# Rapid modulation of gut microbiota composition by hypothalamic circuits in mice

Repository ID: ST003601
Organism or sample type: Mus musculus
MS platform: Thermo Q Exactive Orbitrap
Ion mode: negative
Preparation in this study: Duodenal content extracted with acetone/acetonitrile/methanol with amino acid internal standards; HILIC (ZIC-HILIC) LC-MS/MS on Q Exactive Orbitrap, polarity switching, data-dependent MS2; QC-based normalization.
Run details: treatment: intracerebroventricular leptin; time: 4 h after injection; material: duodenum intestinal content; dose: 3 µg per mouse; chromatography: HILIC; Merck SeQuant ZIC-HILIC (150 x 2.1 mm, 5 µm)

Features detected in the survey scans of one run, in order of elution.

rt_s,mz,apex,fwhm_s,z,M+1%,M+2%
603,87.0094,3.6e5,90,-,-,-
603,91.0273,3.4e5,22,-,-,-
603,166.9947,1.8e5,77,-,-,-
603,96.9704,5.0e4,19,-,-,-
603,145.0629,3.7e4,38,-,-,-
606,302.1720,5.9e5,19,-,-,-
606,249.0915,5.8e5,13,-,-,-
606,338.1488,4.4e5,16,-,-,-
606,409.1861,3.2e5,16,1,20,40
606,201.8028,2.7e5,13,-,-,-
606,190.9293,2.1e5,54,-,-,-
606,389.2046,2.1e5,25,-,-,-
606,273.0200,1.8e5,44,-,-,-
606,471.2567,1.7e5,16,-,-,-
606,340.1460,1.4e5,16,-,-,-
606,92.0107,9.7e4,32,-,-,-
606,408.8810,8.6e4,28,-,-,-
606,138.0208,7.8e4,70,-,-,-
606,129.9376,6.7e4,60,-,-,-
606,325.0416,6.5e4,25,-,-,-
606,159.8797,4.5e4,22,-,-,-
606,153.0316,4.4e4,41,-,-,-
606,452.2511,4.2e4,25,-,-,-
606,196.8116,3.3e4,22,-,-,-
609,487.2517,8.4e5,9,-,-,-
609,378.1634,3.8e5,13,-,-,-
609,400.2204,3.4e5,13,-,-,-
609,390.8702,2.0e5,25,-,-,-
609,317.0102,1.7e5,16,-,-,-
609,346.1621,1.7e5,32,-,-,-
609,360.1780,1.5e5,19,-,-,-
609,296.9815,1.5e5,19,-,-,-
609,102.9578,1.3e5,22,-,-,-
609,314.0915,1.3e5,13,-,-,-
609,132.9556,1.2e5,38,-,-,-
609,300.1563,1.2e5,19,-,-,-
609,425.1811,1.1e5,32,-,-,-
609,182.9805,8.9e4,38,-,-,-
609,365.1688,8.6e4,16,-,-,-
609,185.9482,8.1e4,60,-,-,-
609,155.8753,6.4e4,16,-,-,-
609,559.2742,5.3e4,16,-,-,-
609,310.9319,5.2e4,22,-,-,-
609,189.9411,4.4e4,28,-,-,-
609,141.0317,4.2e4,32,-,-,-
609,476.2186,3.7e4,16,-,-,-
612,345.1782,2.7e5,16,1,17,-
612,354.1441,2.6e5,13,-,-,-
612,472.2411,2.3e5,13,-,-,-
612,91.0283,2.2e5,16,-,-,-
612,415.2198,2.1e5,19,-,-,-
612,381.1542,1.5e5,10,-,-,-
612,403.2200,1.5e5,19,-,-,-
612,177.0349,1.0e5,28,-,-,-
612,231.9433,9.6e4,25,-,-,-
612,431.2146,7.8e4,22,-,-,-
612,442.2306,6.1e4,44,-,-,-
615,244.1303,6.4e5,13,-,-,-
615,229.9375,6.2e5,38,-,-,-
615,405.1450,4.7e5,13,-,-,-
615,68.9958,4.7e5,35,-,-,-
615,164.9873,2.9e5,13,-,-,-
615,184.9935,2.6e5,13,-,-,-
615,186.9347,2.0e5,38,1,21,-
615,203.9373,1.8e5,38,-,-,-
615,385.2091,1.8e5,16,-,-,-
615,66.0097,1.5e5,44,-,-,-
615,157.9323,1.4e5,38,-,-,-
615,416.2147,1.3e5,13,-,-,-
615,175.9427,9.5e4,48,-,-,-
615,159.0786,6.8e4,13,-,-,-
615,139.0049,6.7e4,70,-,-,-
615,177.9140,4.4e4,19,-,-,-
615,138.0320,4.3e4,32,-,-,-
615,272.9918,3.3e4,22,-,-,-
618,138.9718,4.3e5,13,-,-,-
618,233.9302,3.5e5,35,-,-,-
618,249.9423,3.2e5,38,-,-,-
618,267.9526,2.8e5,38,-,-,-
618,174.0569,2.7e5,13,-,-,-
618,188.9427,1.6e5,38,-,-,-
618,371.1938,1.3e5,22,-,-,-
618,513.2674,1.3e5,35,-,-,-
618,348.1236,9.8e4,25,-,-,-
618,174.0134,9.2e4,19,-,-,-
618,236.0052,8.2e4,41,-,-,-
618,142.9451,7.8e4,32,-,-,-
618,92.0351,6.0e4,51,-,-,-
618,153.8697,5.9e4,22,-,-,-
618,157.9772,5.6e4,32,-,-,-
618,122.9769,5.3e4,60,-,-,-
618,126.0210,4.5e4,35,-,-,-
618,143.9531,3.9e4,13,-,-,-
618,69.0094,3.6e4,35,-,-,-
622,259.8159,6.7e5,19,-,-,-
622,332.1253,4.8e5,19,-,-,-
622,98.9499,4.6e5,19,-,-,-
622,236.9713,4.1e5,19,-,-,-
622,75.0090,3.8e5,86,-,-,-
622,375.1887,3.5e5,13,-,-,-
